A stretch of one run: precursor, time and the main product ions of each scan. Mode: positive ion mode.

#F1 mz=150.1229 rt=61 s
+++ (over 33%) | 134.097; 135.103
++ (8 to 33%) | 90.980; 95.070; 106.061; 116.930; 120.080; 133.094; 134.950; 136.109
+ (up to 8%) | 103.049; 135.166

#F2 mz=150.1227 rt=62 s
+++ (over 33%) | 120.082; 134.096; 135.103
++ (8 to 33%) | 95.076; 103.059; 104.049; 105.059; 106.065; 108.083; 115.052; 119.083; 121.087; 124.075; 136.111; 148.116; 150.125
+ (up to 8%) | 134.018; 136.937; 144.022

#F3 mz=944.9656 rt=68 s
+++ (over 33%) | 107.965; 733.964; 775.806; 884.712; 924.188

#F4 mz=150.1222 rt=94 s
+++ (over 33%) | 134.096; 135.103
++ (8 to 33%) | 98.981; 107.080; 108.985; 117.072; 119.074; 120.080; 122.103; 131.948; 134.948; 136.109; 138.090; 148.113; 150.123
+ (up to 8%) | 69.927; 133.871

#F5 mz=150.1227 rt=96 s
+++ (over 33%) | 134.095; 135.103
++ (8 to 33%) | 91.054; 92.058; 104.045; 115.957; 116.932; 120.079; 122.020; 128.007; 132.085; 133.096; 134.940; 148.113
+ (up to 8%) | 90.975

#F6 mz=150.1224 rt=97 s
+++ (over 33%) | 135.102
++ (8 to 33%) | 93.074; 105.071; 118.062; 120.078; 134.094; 134.944; 135.136; 136.107
+ (up to 8%) | 107.075; 112.991; 119.070; 122.097

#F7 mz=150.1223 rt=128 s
+++ (over 33%) | 120.080; 134.097; 135.103
++ (8 to 33%) | 103.055; 107.071; 107.086; 108.083; 116.122; 117.066; 136.108; 137.081; 137.109; 138.087; 148.118
+ (up to 8%) | 134.946

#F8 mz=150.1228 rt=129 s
+++ (over 33%) | 120.083; 134.094; 135.104; 150.126
++ (8 to 33%) | 107.088; 117.067; 122.022; 134.826; 136.110

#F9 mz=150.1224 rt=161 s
+++ (over 33%) | 134.099; 135.104
++ (8 to 33%) | 103.057; 106.061; 108.079; 119.066; 120.083; 136.106
+ (up to 8%) | 121.085; 135.055; 135.152

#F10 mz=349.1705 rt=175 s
+++ (over 33%) | 84.960; 93.067; 101.953; 137.088; 162.921; 186.935; 213.899; 220.924; 276.890; 283.921; 330.808; 347.208
++ (8 to 33%) | 218.114

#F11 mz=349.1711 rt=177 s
+++ (over 33%) | 123.086; 123.117; 162.910; 172.933; 178.893; 178.973; 195.877; 198.911; 208.873; 208.957; 231.922; 236.929; 245.110; 259.915; 274.883; 293.136; 309.954; 313.838
++ (8 to 33%) | 155.158; 243.915; 257.073; 280.228; 341.866

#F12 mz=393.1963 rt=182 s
+++ (over 33%) | 137.054; 152.953; 169.155; 194.904; 198.920; 200.019; 218.912; 223.071; 229.993; 240.907; 244.030; 244.052; 244.914; 249.910; 250.924; 258.902; 260.166; 281.092; 304.881; 312.912; 320.887; 331.196; 338.889; 342.221; 349.884; 382.086

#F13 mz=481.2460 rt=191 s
+++ (over 33%) | 120.082; 201.118; 233.115; 335.157; 357.910; 374.056; 377.188; 420.930; 442.120; 444.899; 457.854; 478.305
++ (8 to 33%) | 250.936; 419.225

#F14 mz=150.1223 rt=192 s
+++ (over 33%) | 134.096; 135.103
++ (8 to 33%) | 120.079; 136.108; 150.126
+ (up to 8%) | 84.972; 91.055; 94.062; 95.074; 96.076; 104.049; 106.061; 116.930; 117.058; 117.926; 120.104; 120.954; 132.083; 133.062; 137.049; 137.109

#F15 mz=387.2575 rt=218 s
+++ (over 33%) | 205.129
++ (8 to 33%) | 178.116; 179.112; 203.064; 203.913; 206.131; 238.952; 240.916; 255.942; 289.062; 295.687; 323.863; 385.278
+ (up to 8%) | 107.090; 160.976; 253.962; 263.082; 274.906; 277.102; 304.891

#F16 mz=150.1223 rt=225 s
+++ (over 33%) | 134.096; 135.104
++ (8 to 33%) | 120.081; 121.088; 122.095; 136.107; 150.126
+ (up to 8%) | 94.065; 103.051; 105.030; 106.065; 107.072; 108.076; 115.054; 117.070; 124.015; 127.933; 132.095; 133.094; 134.967; 137.054; 137.102; 139.006

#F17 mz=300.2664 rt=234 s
+++ (over 33%) | 140.145; 263.736
++ (8 to 33%) | 109.099; 123.117; 124.084; 141.148; 144.893; 151.147; 155.973; 160.983; 171.125; 181.922; 195.101; 204.038; 209.149; 210.941; 219.197; 223.889; 227.186; 229.215; 231.765; 235.161; 237.171; 240.925; 241.141; 242.082; 249.932; 253.243; 257.952; 260.069; 264.889; 271.122; 275.195; 284.267; 295.024; 297.984

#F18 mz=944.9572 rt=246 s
+++ (over 33%) | 328.250; 373.128; 585.299; 606.852; 698.179; 700.816; 708.709; 729.963; 747.320; 765.766; 816.662; 873.671; 881.737
++ (8 to 33%) | 870.427

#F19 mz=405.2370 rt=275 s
+++ (over 33%) | 214.119
++ (8 to 33%) | 215.123; 268.092
+ (up to 8%) | 120.078; 135.029; 149.965; 160.922; 166.086; 189.127; 211.983; 212.125; 213.071; 214.190; 216.120; 217.119; 229.106; 232.132; 233.127; 233.930; 236.133; 248.891; 250.079; 268.960; 297.867; 323.909; 325.907; 330.103; 334.874; 359.244; 368.144; 403.200

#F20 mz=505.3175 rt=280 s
+++ (over 33%) | 159.120; 167.085; 183.099; 189.921; 192.925; 239.124; 241.070; 252.148; 282.846; 323.225; 335.181; 341.054; 384.821; 388.903; 393.292; 422.806; 449.841; 451.142; 462.246; 466.187; 471.276; 484.974; 485.131; 486.245; 486.255; 490.247; 498.406
++ (8 to 33%) | 301.063; 453.241; 481.133; 487.251

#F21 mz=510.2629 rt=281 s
+++ (over 33%) | 138.066; 173.070; 179.005; 181.085; 182.080; 191.113; 193.080; 196.061; 224.148; 267.093; 294.110; 295.116; 295.164; 307.151; 311.189; 335.199; 337.251; 359.154; 363.144; 369.164; 407.078; 412.261; 412.290; 413.293; 456.249; 457.255; 458.250; 460.045; 469.247; 473.884; 474.263; 475.268; 485.193; 495.279; 504.264; 508.256

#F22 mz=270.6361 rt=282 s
+++ (over 33%) | 105.068; 107.088; 113.985; 121.103; 133.102; 149.137; 192.042; 214.167; 217.116; 222.132; 231.139; 244.130; 253.134; 256.124; 264.132
++ (8 to 33%) | 135.115; 219.105; 255.137

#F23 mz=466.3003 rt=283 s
+++ (over 33%) | 213.162; 319.240; 337.252; 412.281
++ (8 to 33%) | 119.085; 149.130; 158.080; 159.116; 161.130; 171.118; 185.131; 198.107; 199.146; 201.163; 209.132; 211.146; 215.181; 225.167; 227.144; 227.178; 228.152; 229.157; 241.195; 243.172; 253.189; 263.181; 281.191; 302.168; 306.209; 320.243; 321.261; 331.231; 338.254; 339.253; 413.288; 414.287

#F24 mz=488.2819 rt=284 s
+++ (over 33%) | 413.263; 470.286
++ (8 to 33%) | 135.006; 158.967; 168.038; 195.101; 206.925; 214.019; 214.922; 252.894; 265.145; 267.102; 274.102; 295.198; 297.119; 315.805; 324.909; 338.244; 348.878; 361.056; 369.133; 371.945; 372.110; 375.889; 377.806; 380.386; 412.286; 414.256; 415.273; 427.225; 431.278; 452.262; 471.302; 484.829; 486.030; 486.500

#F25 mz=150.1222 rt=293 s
+++ (over 33%) | 134.097; 135.104
++ (8 to 33%) | 107.073; 120.080; 136.106
+ (up to 8%) | 86.934; 91.054; 93.068; 94.068; 96.080; 103.055; 106.064; 108.079; 111.104; 117.062; 117.087; 118.065; 119.073; 121.091; 122.097; 133.099; 134.946; 136.131; 137.107; 137.175

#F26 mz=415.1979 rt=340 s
+++ (over 33%) | 119.085
++ (8 to 33%) | 107.085; 120.090; 123.042; 135.079; 140.078; 160.996; 178.888; 211.129; 216.059; 222.896; 233.152; 238.147; 247.164; 258.915; 285.093; 324.863; 327.126
+ (up to 8%) | 120.965; 156.943; 239.130; 248.935; 273.108; 280.928; 311.101; 323.107; 376.222

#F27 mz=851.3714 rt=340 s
+++ (over 33%) | 437.192
++ (8 to 33%) | 107.963; 217.040; 291.167; 332.936; 341.172; 367.178; 404.864; 436.190; 438.204; 440.724; 440.816; 442.870; 467.898; 520.810; 562.822; 581.813; 598.940; 605.818; 616.889; 644.254; 665.880; 691.727; 738.835; 771.433; 849.482
+ (up to 8%) | 226.946; 437.658; 437.766; 440.435; 463.175; 558.831; 651.360; 701.813; 719.799; 802.917

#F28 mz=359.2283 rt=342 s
+++ (over 33%) | 107.012; 125.097; 139.109; 151.071; 152.997; 163.073; 164.073; 166.941; 216.954; 216.998; 229.073; 246.917; 263.159; 265.125; 278.960; 286.179; 292.870; 317.178; 318.896; 320.911; 339.222; 342.223; 344.284

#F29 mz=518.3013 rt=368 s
+++ (over 33%) | 146.982; 313.273
++ (8 to 33%) | 127.108; 129.988; 147.983; 164.987; 184.073; 250.943; 251.113; 251.174; 275.257; 288.842; 289.150; 302.897; 303.853; 314.272; 315.268; 331.076; 347.227; 405.165; 407.155; 447.232; 459.247; 460.236; 466.802; 477.096; 479.237; 503.297
+ (up to 8%) | 269.215; 298.218; 313.845; 314.311; 318.282; 323.147; 335.257; 461.261

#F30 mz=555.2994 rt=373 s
+++ (over 33%) | 289.152
++ (8 to 33%) | 107.967; 120.963; 155.009; 177.030; 192.944; 233.094; 233.121; 243.955; 248.901; 251.097; 258.115; 287.190; 289.336; 290.152; 290.193; 291.195; 291.231; 307.163; 331.018; 357.136; 361.231; 380.911; 483.445
+ (up to 8%) | 197.077; 201.075; 218.102; 280.171; 291.146; 291.965; 308.169; 322.185; 349.887; 366.873; 439.217; 461.258

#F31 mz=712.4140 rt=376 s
+++ (over 33%) | 184.073
++ (8 to 33%) | 107.967; 123.038; 185.081; 192.944; 226.961; 262.920; 270.974; 288.924; 308.928; 372.894; 385.230; 423.195; 431.047; 434.881; 445.227; 447.303; 461.155; 473.320; 486.908; 501.356; 505.858; 518.351; 531.065; 531.097; 541.156; 562.123; 602.252; 619.873; 650.349; 664.212; 667.370; 694.404; 695.442; 710.382; 710.437

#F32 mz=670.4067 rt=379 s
+++ (over 33%) | 184.071
++ (8 to 33%) | 104.108; 147.114; 185.073; 226.942; 262.921; 309.134; 323.160; 324.995; 347.905; 356.916; 363.192; 431.864; 447.277; 463.277; 468.849; 476.799; 483.357; 601.831
+ (up to 8%) | 105.948; 277.257; 294.142; 375.037; 407.282; 409.731; 415.881; 423.293; 429.176; 445.259; 482.345; 510.919; 546.790; 577.022; 652.441; 653.860; 654.420

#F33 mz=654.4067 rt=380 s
+++ (over 33%) | 184.071
++ (8 to 33%) | 104.109; 124.997; 125.097; 160.037; 185.078; 194.926; 210.885; 226.945; 237.075; 244.926; 244.979; 270.983; 277.104; 321.206; 337.249; 394.903; 403.056; 422.793; 438.815; 445.267; 445.780; 449.207; 457.133; 484.346; 502.167; 521.185; 525.830; 529.139; 569.123; 579.094; 618.408; 619.410; 619.847; 636.326; 638.406

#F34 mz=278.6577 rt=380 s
+++ (over 33%) | 104.108; 112.990; 136.930; 162.947; 184.070; 192.955; 210.965; 236.979
++ (8 to 33%) | 102.930; 105.102; 121.103; 130.938; 130.999; 161.135; 180.948; 184.981; 187.131; 198.914; 198.964; 201.118; 203.132; 204.106; 208.009; 214.951; 219.103; 222.008; 226.012; 226.041; 228.976; 229.010; 237.162; 254.992; 258.040; 261.153; 270.042

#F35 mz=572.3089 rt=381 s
+++ (over 33%) | 104.105; 445.272; 446.272; 504.344; 505.344
++ (8 to 33%) | 105.111; 107.967; 155.104; 162.106; 220.954; 224.942; 234.933; 240.977; 256.965; 274.036; 306.001; 350.881; 353.148; 353.204; 366.873; 389.162; 396.860; 399.767; 404.000; 417.215; 423.228; 457.245; 457.896; 485.193; 486.281; 489.063; 503.328; 505.397; 506.355; 513.081; 569.319

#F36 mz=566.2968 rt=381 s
+++ (over 33%) | 104.107
++ (8 to 33%) | 105.110; 135.002; 180.957; 192.182; 198.965; 218.981; 227.174; 231.057; 237.140; 240.030; 252.031; 278.914; 293.211; 295.037; 302.059; 303.229; 329.167; 331.098; 338.124; 353.657; 359.153; 365.175; 393.963; 405.210; 406.219; 435.219; 453.215; 454.105; 461.233; 462.237; 468.764; 479.239; 480.243; 504.364; 563.195

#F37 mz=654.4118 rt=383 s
+++ (over 33%) | 184.073
++ (8 to 33%) | 104.106; 107.965; 132.986; 179.112; 185.077; 208.948; 226.949; 249.180; 253.107; 290.156; 300.888; 305.215; 325.017; 357.135; 366.923; 389.901; 440.310; 445.286; 445.336; 447.262; 481.313; 482.348; 483.367; 495.266; 496.223; 502.195; 504.380; 521.314; 526.315; 605.275; 606.269; 618.413; 618.463; 619.433; 621.307

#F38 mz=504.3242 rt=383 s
+++ (over 33%) | 445.268; 446.272
++ (8 to 33%) | 104.105
+ (up to 8%) | 105.116; 125.019; 128.950; 146.980; 204.106; 225.073; 230.924; 233.115; 250.183; 271.017; 290.963; 296.934; 366.870; 384.118; 401.247; 403.256; 415.156; 429.247; 433.414; 434.778; 438.062; 443.255; 444.983; 445.359; 445.726; 447.275; 448.500; 453.215; 461.087; 485.816; 486.408; 494.823; 501.856

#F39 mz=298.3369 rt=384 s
+++ (over 33%) | 133.103; 136.111; 136.928; 150.070; 158.189; 169.038; 186.218; 210.967; 269.097; 278.249; 284.143; 288.997
++ (8 to 33%) | 112.991

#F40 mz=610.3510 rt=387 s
+++ (over 33%) | 184.072
++ (8 to 33%) | 165.100; 175.954; 185.081; 192.102; 200.947; 217.019; 252.885; 262.924; 269.858; 271.984; 343.222; 369.195; 395.228; 504.159; 559.169; 594.657; 607.450
+ (up to 8%) | 147.117; 257.968; 269.032; 294.853; 318.232; 321.193; 326.188; 351.165; 356.902; 372.145; 419.286; 507.336; 512.041; 527.051; 545.066; 562.247; 607.097; 607.379

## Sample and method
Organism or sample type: Acropora yongei
MS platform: maXis
Study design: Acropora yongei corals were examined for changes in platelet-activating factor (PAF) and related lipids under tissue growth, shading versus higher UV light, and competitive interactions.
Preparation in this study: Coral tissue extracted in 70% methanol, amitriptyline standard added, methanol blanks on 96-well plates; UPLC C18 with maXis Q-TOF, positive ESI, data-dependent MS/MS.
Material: coral tissue extract
Extract: 70% methanol
Method: C18 UPLC, positive ESI, maXis Q-TOF
Title: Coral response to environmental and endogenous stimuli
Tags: coral, bleaching, growth, ontogeny
Repository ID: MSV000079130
